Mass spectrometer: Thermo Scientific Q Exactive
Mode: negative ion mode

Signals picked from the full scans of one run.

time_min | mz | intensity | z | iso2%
16.09 | 250.981 | 8.7e3 | - | -
16.11 | 147.023 | 4.9e4 | - | -
16.11 | 138.987 | 9.4e3 | - | -
16.11 | 201.115 | 7.8e3 | - | -
16.12 | 233.978 | 9.1e3 | - | -
16.13 | 357.974 | 1.2e4 | - | -
16.13 | 301.980 | 1.1e4 | - | -
16.13 | 219.007 | 1.1e4 | - | -
16.13 | 295.182 | 8.0e3 | - | -
16.13 | 164.071 | 7.9e3 | - | -
16.14 | 279.000 | 5.1e4 | - | -
16.14 | 146.909 | 3.6e4 | - | -
16.14 | 155.064 | 2.4e4 | - | -
16.14 | 219.977 | 1.8e4 | - | -
16.14 | 362.960 | 8.6e3 | - | -
16.15 | 220.913 | 9.0e3 | - | -
16.15 | 356.011 | 7.8e3 | - | -
16.15 | 121.021 | 7.6e3 | - | -
16.17 | 102.038 | 1.0e4 | - | -
16.17 | 174.947 | 8.9e3 | - | -
16.18 | 447.034 | 1.3e4 | - | -
16.18 | 181.014 | 8.3e3 | - | -
16.19 | 147.023 | 3.5e4 | - | -
16.19 | 116.972 | 1.8e4 | - | -
16.19 | 323.021 | 8.4e3 | - | -
16.19 | 358.946 | 8.2e3 | - | -
16.20 | 140.963 | 6.3e4 | - | -
16.20 | 74.988 | 2.7e4 | - | -
16.20 | 126.859 | 2.0e4 | - | -
16.20 | 177.967 | 1.5e4 | - | -
16.20 | 321.051 | 8.8e3 | - | -
16.20 | 112.004 | 7.9e3 | - | -
16.21 | 299.006 | 4.0e4 | - | -
16.21 | 121.014 | 3.0e4 | - | -
16.21 | 116.888 | 2.2e4 | - | -
16.21 | 286.003 | 1.5e4 | - | -
16.21 | 235.838 | 1.1e4 | - | -
16.21 | 463.012 | 9.7e3 | - | -
16.21 | 310.902 | 8.8e3 | - | -
16.21 | 433.955 | 8.0e3 | - | -
16.23 | 133.923 | 9.3e3 | - | -
16.23 | 274.879 | 9.3e3 | - | -
16.23 | 121.004 | 7.5e3 | - | -
16.23 | 259.970 | 7.4e3 | - | -
16.24 | 74.024 | 1.8e4 | - | -
16.25 | 173.957 | 3.9e4 | - | -
16.25 | 162.913 | 1.2e4 | - | -
16.25 | 157.994 | 8.7e3 | - | -
16.26 | 327.086 | 1.1e4 | - | -
16.26 | 236.069 | 1.1e4 | - | -
16.26 | 201.116 | 1.0e4 | - | -
16.26 | 217.105 | 9.3e3 | - | -
16.26 | 191.056 | 8.9e3 | - | -
16.26 | 100.926 | 8.9e3 | - | -
16.26 | 307.956 | 8.7e3 | - | -
16.26 | 108.045 | 7.7e3 | - | -
16.27 | 141.070 | 6.1e4 | - | -
16.27 | 147.022 | 3.9e4 | - | -
16.27 | 155.063 | 2.7e4 | - | -
16.27 | 204.000 | 2.4e4 | - | -
16.27 | 95.010 | 2.1e4 | - | -
16.27 | 116.968 | 2.1e4 | - | -
16.27 | 126.950 | 1.9e4 | - | -
16.27 | 174.954 | 1.8e4 | - | -
16.27 | 121.072 | 1.8e4 | - | -
16.27 | 106.024 | 1.4e4 | - | -
16.27 | 290.894 | 1.1e4 | - | -
16.27 | 194.992 | 1.1e4 | - | -
16.27 | 177.908 | 1.0e4 | - | -
16.27 | 134.973 | 9.4e3 | - | -
16.27 | 392.907 | 9.3e3 | - | -
16.27 | 339.927 | 7.9e3 | - | -
16.28 | 158.993 | 1.6e4 | - | -
16.28 | 115.003 | 1.1e4 | - | -
16.28 | 285.026 | 1.1e4 | - | -
16.28 | 145.070 | 9.4e3 | - | -
16.28 | 206.942 | 9.0e3 | - | -
16.28 | 223.134 | 8.3e3 | - | -
16.29 | 259.990 | 1.1e4 | - | -
16.29 | 210.931 | 8.2e3 | - | -
16.29 | 112.015 | 7.9e3 | - | -
16.29 | 241.018 | 7.4e3 | - | -
16.31 | 121.014 | 3.3e4 | - | -
16.34 | 204.904 | 1.1e4 | - | -
16.34 | 199.097 | 1.0e4 | - | -
16.34 | 164.071 | 7.9e3 | - | -
16.34 | 113.035 | 7.8e3 | - | -
16.35 | 140.963 | 6.0e4 | - | -
16.35 | 74.988 | 2.7e4 | - | -
16.35 | 116.888 | 2.0e4 | - | -
16.35 | 120.987 | 1.9e4 | - | -
16.35 | 175.995 | 1.1e4 | - | -
16.35 | 216.901 | 9.6e3 | - | -
16.36 | 106.024 | 7.7e3 | - | -
16.36 | 163.040 | 7.7e3 | - | -
16.37 | 74.024 | 1.6e4 | - | -
16.37 | 141.030 | 1.2e4 | - | -
16.37 | 260.998 | 1.1e4 | - | -
16.37 | 239.129 | 8.6e3 | - | -
16.38 | 101.006 | 7.7e3 | - | -
16.39 | 116.972 | 1.6e4 | - | -
16.40 | 88.988 | 3.7e4 | - | -
16.40 | 111.045 | 9.4e3 | - | -
16.44 | 159.939 | 1.4e4 | - | -
16.45 | 108.045 | 7.6e3 | - | -
16.45 | 316.890 | 7.6e3 | - | -
16.47 | 141.070 | 5.2e4 | - | -
16.47 | 75.029 | 2.5e4 | - | -
16.47 | 398.123 | 1.8e4 | - | -
16.49 | 144.975 | 8.0e3 | - | -
16.53 | 74.024 | 1.6e4 | - | -
16.53 | 141.030 | 1.0e4 | - | -
16.53 | 163.076 | 7.9e3 | - | -
16.57 | 155.063 | 2.9e4 | - | -
16.58 | 141.030 | 9.7e3 | - | -
16.58 | 164.035 | 7.5e3 | - | -
16.60 | 154.941 | 2.8e4 | - | -
16.60 | 94.951 | 2.2e4 | - | -
16.61 | 140.964 | 5.0e4 | - | -
16.65 | 146.909 | 2.1e4 | - | -
16.65 | 293.015 | 8.0e3 | - | -
16.67 | 141.070 | 5.1e4 | - | -
16.67 | 155.062 | 3.2e4 | - | -
16.67 | 95.010 | 2.5e4 | - | -
16.67 | 126.950 | 1.9e4 | - | -
16.67 | 364.960 | 7.9e3 | - | -
16.67 | 123.034 | 7.7e3 | - | -
16.68 | 248.071 | 7.5e3 | - | -
16.70 | 140.963 | 4.7e4 | - | -
16.70 | 154.940 | 3.2e4 | - | -
16.70 | 94.951 | 2.4e4 | - | -
16.71 | 211.882 | 1.6e4 | - | -
16.72 | 116.972 | 1.3e4 | - | -
16.73 | 147.023 | 2.2e4 | - | -
16.75 | 204.026 | 8.7e3 | - | -
16.77 | 254.961 | 1.9e4 | - | -
16.77 | 196.904 | 1.3e4 | - | -
16.78 | 282.957 | 2.4e4 | - | -
16.78 | 292.891 | 7.5e3 | - | -
16.80 | 126.950 | 2.2e4 | - | -
16.80 | 124.040 | 7.6e3 | - | -
16.81 | 141.070 | 4.8e4 | - | -
16.81 | 155.063 | 3.5e4 | - | -
16.81 | 75.029 | 2.5e4 | - | -
16.81 | 239.129 | 7.8e3 | - | -
16.83 | 140.963 | 4.7e4 | - | -
16.83 | 154.939 | 3.6e4 | - | -
16.84 | 196.895 | 7.8e3 | - | -
16.85 | 398.024 | 1.3e4 | - | -
16.85 | 141.030 | 8.9e3 | - | -
16.86 | 125.035 | 8.4e3 | - | -
16.87 | 95.010 | 2.6e4 | - | -
16.87 | 254.961 | 1.8e4 | - | -
16.87 | 147.023 | 1.6e4 | - | -
16.87 | 121.072 | 1.6e4 | - | -
16.87 | 116.888 | 1.0e4 | - | -
16.88 | 96.939 | 1.3e4 | - | -
16.88 | 118.976 | 1.2e4 | - | -
16.88 | 296.919 | 1.0e4 | - | -
16.88 | 269.248 | 8.6e3 | - | -
16.88 | 83.001 | 8.4e3 | - | -
16.89 | 116.972 | 1.2e4 | - | -
16.91 | 74.988 | 2.1e4 | - | -
16.91 | 126.860 | 2.0e4 | - | -
16.91 | 74.024 | 1.9e4 | - | -
16.91 | 259.990 | 1.3e4 | - | -
16.91 | 269.212 | 8.9e3 | - | -
16.92 | 140.964 | 4.7e4 | - | -
16.92 | 292.891 | 8.8e3 | - | -
16.93 | 235.839 | 1.8e4 | - | -
16.93 | 120.987 | 1.6e4 | - | -
16.93 | 159.939 | 8.2e3 | - | -
16.95 | 279.004 | 2.7e4 | - | -
16.96 | 321.046 | 1.5e4 | - | -
16.98 | 141.070 | 4.5e4 | - | -
16.98 | 254.961 | 2.2e4 | - | -
16.98 | 116.972 | 1.4e4 | - | -
16.99 | 339.927 | 9.3e3 | - | -
16.99 | 108.045 | 8.2e3 | - | -
16.99 | 134.973 | 8.0e3 | - | -
17.00 | 169.123 | 8.1e3 | - | -
17.00 | 78.967 | 8.1e3 | - | -
17.02 | 121.014 | 3.8e4 | - | -
17.02 | 236.070 | 2.0e4 | - | -
17.02 | 97.000 | 1.7e4 | - | -
17.02 | 121.072 | 1.6e4 | - | -
17.02 | 96.939 | 1.6e4 | - | -
17.02 | 256.961 | 1.2e4 | - | -
17.02 | 194.820 | 1.1e4 | - | -
17.02 | 116.888 | 1.1e4 | - | -
17.02 | 101.006 | 9.9e3 | - | -
17.02 | 147.012 | 7.6e3 | - | -
17.03 | 279.000 | 7.6e4 | - | -
17.03 | 147.022 | 1.5e4 | - | -
17.03 | 118.976 | 1.3e4 | - | -
17.03 | 433.955 | 1.1e4 | - | -
17.03 | 285.932 | 9.3e3 | - | -
17.04 | 276.940 | 9.6e3 | - | -
17.04 | 238.957 | 8.3e3 | - | -
17.05 | 254.961 | 2.1e4 | - | -
17.05 | 177.040 | 9.5e3 | - | -
17.05 | 121.021 | 8.6e3 | - | -
17.05 | 200.943 | 8.3e3 | - | -
17.05 | 163.040 | 7.6e3 | - | -
17.06 | 373.897 | 9.8e3 | - | -
17.07 | 92.025 | 8.7e3 | - | -
17.08 | 74.988 | 2.4e4 | - | -
17.08 | 118.975 | 1.7e4 | - | -
17.08 | 140.986 | 7.8e3 | - | -
17.09 | 75.029 | 1.9e4 | - | -
17.09 | 126.951 | 1.9e4 | - | -
17.09 | 280.004 | 1.8e4 | - | -
17.09 | 327.086 | 9.5e3 | - | -
17.09 | 245.015 | 8.3e3 | - | -
17.09 | 295.182 | 7.9e3 | - | -
17.11 | 254.961 | 2.0e4 | - | -
17.11 | 322.044 | 1.3e4 | - | -
17.11 | 113.035 | 1.0e4 | - | -
17.13 | 141.070 | 4.6e4 | - | -
17.13 | 192.955 | 1.0e4 | - | -
17.15 | 315.935 | 1.6e4 | - | -
17.15 | 310.902 | 1.2e4 | - | -
17.15 | 286.912 | 1.1e4 | - | -
17.16 | 140.963 | 4.7e4 | - | -
17.16 | 137.940 | 1.1e4 | - | -
17.18 | 75.029 | 1.9e4 | - | -
17.18 | 236.070 | 1.9e4 | - | -
17.18 | 189.900 | 7.8e3 | - | -
17.18 | 269.212 | 7.5e3 | - | -
17.19 | 92.025 | 9.7e3 | - | -
17.19 | 258.921 | 9.6e3 | - | -
17.19 | 106.986 | 8.9e3 | - | -
17.20 | 126.951 | 2.1e4 | - | -
17.20 | 97.000 | 1.7e4 | - | -
17.20 | 194.993 | 1.1e4 | - | -
17.20 | 295.182 | 7.6e3 | - | -
17.21 | 254.961 | 2.0e4 | - | -
17.21 | 389.291 | 1.4e4 | - | -
17.21 | 147.023 | 1.3e4 | - | -
17.21 | 77.969 | 1.1e4 | - | -
17.21 | 248.993 | 8.2e3 | - | -
17.21 | 182.988 | 7.7e3 | - | -
17.22 | 164.895 | 8.2e3 | - | -
17.22 | 134.973 | 8.0e3 | - | -
17.24 | 278.148 | 8.8e3 | - | -
17.24 | 211.882 | 8.6e3 | - | -
17.24 | 97.040 | 7.8e3 | - | -
17.25 | 116.972 | 1.1e4 | - | -
17.26 | 74.024 | 1.6e4 | - | -
17.26 | 136.051 | 9.3e3 | - | -
17.27 | 239.129 | 1.0e4 | - | -
17.28 | 94.951 | 3.2e4 | - | -
17.28 | 235.837 | 2.3e4 | - | -
17.28 | 175.946 | 8.1e3 | - | -
17.29 | 391.908 | 5.9e4 | - | -
17.29 | 174.954 | 3.2e4 | - | -
17.29 | 393.905 | 9.9e3 | - | -
17.29 | 194.820 | 9.7e3 | - | -
17.30 | 295.920 | 3.8e4 | - | -
17.30 | 352.213 | 2.0e4 | - | -
17.30 | 293.016 | 1.0e4 | - | -
17.32 | 155.063 | 4.2e4 | - | -
17.32 | 95.010 | 3.2e4 | - | -
17.32 | 188.939 | 8.2e3 | - | -
17.33 | 357.974 | 1.4e4 | - | -
17.35 | 229.979 | 1.6e4 | - | -
17.35 | 116.972 | 1.1e4 | - | -
17.35 | 138.987 | 1.0e4 | - | -
17.35 | 321.051 | 9.7e3 | - | -
17.35 | 179.114 | 9.4e3 | - | -
17.37 | 174.962 | 9.4e3 | - | -
17.37 | 120.057 | 9.1e3 | - | -
17.37 | 159.939 | 7.8e3 | - | -
17.39 | 277.853 | 8.1e3 | - | -
17.41 | 300.968 | 1.3e4 | - | -
17.41 | 355.187 | 8.0e3 | - | -
17.42 | 425.123 | 9.2e3 | - | -
17.42 | 175.995 | 7.7e3 | - | -
17.42 | 164.071 | 7.7e3 | - | -
17.43 | 279.997 | 6.5e4 | - | -
17.43 | 307.956 | 1.5e4 | - | -
17.44 | 121.072 | 1.4e4 | - | -
17.44 | 119.059 | 1.3e4 | - | -
17.44 | 280.957 | 9.0e3 | - | -
17.44 | 115.003 | 7.8e3 | - | -
17.47 | 250.981 | 1.5e4 | - | -
17.47 | 158.893 | 7.5e3 | - | -
17.48 | 124.984 | 5.2e4 | - | -
17.48 | 254.961 | 2.0e4 | - | -
17.48 | 198.991 | 1.1e4 | - | -
17.48 | 393.905 | 9.8e3 | - | -
17.49 | 155.063 | 4.4e4 | - | -
17.49 | 210.931 | 2.1e4 | - | -
17.49 | 74.024 | 1.5e4 | - | -
17.49 | 233.978 | 1.0e4 | - | -
17.50 | 141.070 | 4.5e4 | - | -
17.50 | 236.068 | 2.4e4 | - | -
17.50 | 119.058 | 1.7e4 | - | -
17.50 | 223.134 | 1.1e4 | - | -
17.50 | 360.935 | 1.0e4 | - | -
17.50 | 92.025 | 9.7e3 | - | -
17.51 | 336.898 | 1.6e4 | - | -
17.54 | 249.986 | 2.1e4 | - | -
17.54 | 118.976 | 1.5e4 | - | -
17.55 | 200.023 | 5.8e4 | - | -
17.55 | 237.957 | 4.7e4 | - | -
17.55 | 154.939 | 3.9e4 | - | -
17.55 | 243.899 | 1.0e4 | - | -
17.55 | 295.182 | 8.0e3 | - | -
17.58 | 325.967 | 4.0e4 | - | -
17.58 | 121.072 | 1.8e4 | - | -
17.58 | 270.003 | 7.7e3 | - | -
17.59 | 248.989 | 2.6e4 | - | -
17.59 | 234.158 | 7.6e3 | - | -
17.60 | 74.024 | 1.4e4 | - | -
17.60 | 221.066 | 1.1e4 | - | -
17.60 | 189.900 | 8.9e3 | - | -
17.60 | 108.045 | 8.8e3 | - | -
17.62 | 95.010 | 3.2e4 | - | -
17.62 | 161.894 | 7.7e3 | - | -
17.63 | 164.895 | 9.8e3 | - | -
17.63 | 136.051 | 8.7e3 | - | -
17.63 | 171.957 | 7.5e3 | - | -
17.64 | 134.973 | 9.1e3 | - | -
17.64 | 248.993 | 7.8e3 | - | -
17.66 | 207.139 | 7.6e3 | - | -
17.68 | 126.860 | 2.2e4 | - | -
17.68 | 120.987 | 1.7e4 | - | -
17.69 | 194.992 | 1.7e4 | - | -
17.69 | 316.927 | 1.3e4 | - | -
17.69 | 245.015 | 8.5e3 | - | -
17.69 | 163.076 | 8.2e3 | - | -
17.70 | 159.939 | 9.3e3 | - | -
17.70 | 167.987 | 7.9e3 | - | -
17.71 | 235.181 | 2.0e4 | - | -
17.71 | 327.086 | 8.9e3 | - | -
17.72 | 74.024 | 1.5e4 | - | -
17.72 | 360.935 | 8.4e3 | - | -
17.72 | 115.939 | 8.2e3 | - | -
17.73 | 178.962 | 8.2e3 | - | -
17.74 | 315.927 | 6.6e4 | - | -
17.74 | 140.963 | 4.3e4 | - | -
17.74 | 154.940 | 4.1e4 | - | -
17.74 | 94.951 | 3.1e4 | - | -
17.74 | 126.859 | 2.4e4 | - | -
17.74 | 389.291 | 7.9e3 | - | -
17.75 | 276.940 | 1.1e4 | - | -
17.75 | 157.024 | 1.1e4 | - | -
17.75 | 92.025 | 9.0e3 | - | -
17.76 | 208.934 | 4.2e4 | - | -
17.76 | 174.934 | 1.1e4 | - | -
17.76 | 258.921 | 7.8e3 | - | -
17.77 | 119.059 | 1.4e4 | - | -
17.77 | 196.928 | 9.6e3 | - | -
17.77 | 147.022 | 8.8e3 | - | -
17.77 | 175.995 | 7.8e3 | - | -
17.80 | 118.933 | 8.5e3 | - | -
17.81 | 236.070 | 2.2e4 | - | -
17.81 | 197.093 | 9.4e3 | - | -
17.82 | 97.040 | 8.2e3 | - | -
17.84 | 96.939 | 3.2e4 | - | -
17.84 | 126.859 | 2.5e4 | - | -
17.86 | 155.107 | 1.1e4 | - | -
17.86 | 123.048 | 7.9e3 | - | -
17.87 | 181.042 | 1.0e4 | - | -
17.87 | 200.954 | 1.0e4 | - | -
17.87 | 116.969 | 9.5e3 | - | -
17.87 | 285.932 | 8.0e3 | - | -
17.89 | 245.015 | 7.9e3 | - | -
17.91 | 356.011 | 1.1e4 | - | -
17.91 | 154.928 | 8.0e3 | - | -
17.94 | 279.924 | 8.2e3 | - | -
17.96 | 357.175 | 1.9e4 | - | -
17.96 | 238.910 | 9.0e3 | - | -
17.96 | 116.921 | 8.2e3 | - | -
17.97 | 121.021 | 9.6e3 | - | -
17.97 | 146.101 | 9.0e3 | - | -
17.98 | 259.924 | 2.7e4 | - | -
17.99 | 141.030 | 1.1e4 | - | -
18.02 | 112.004 | 7.7e3 | - | -
18.03 | 96.939 | 4.5e4 | - | -
18.03 | 126.859 | 2.7e4 | - | -
18.03 | 78.936 | 1.4e4 | - | -
18.04 | 278.932 | 1.9e4 | - | -
18.05 | 97.000 | 4.5e4 | - | -
18.05 | 263.950 | 1.1e4 | - | -
18.09 | 155.063 | 3.7e4 | - | -
18.09 | 141.070 | 3.7e4 | - | -
18.09 | 95.010 | 2.7e4 | - | -
18.09 | 126.951 | 2.6e4 | - | -
18.09 | 75.029 | 2.1e4 | - | -
18.09 | 121.072 | 1.6e4 | - | -
18.09 | 74.024 | 1.5e4 | - | -
18.09 | 316.887 | 8.1e3 | - | -
18.10 | 140.964 | 3.8e4 | - | -
18.10 | 96.939 | 3.8e4 | - | -
18.10 | 154.941 | 3.6e4 | - | -
18.10 | 235.839 | 1.9e4 | - | -
18.10 | 164.895 | 8.5e3 | - | -
18.11 | 161.035 | 8.5e3 | - | -
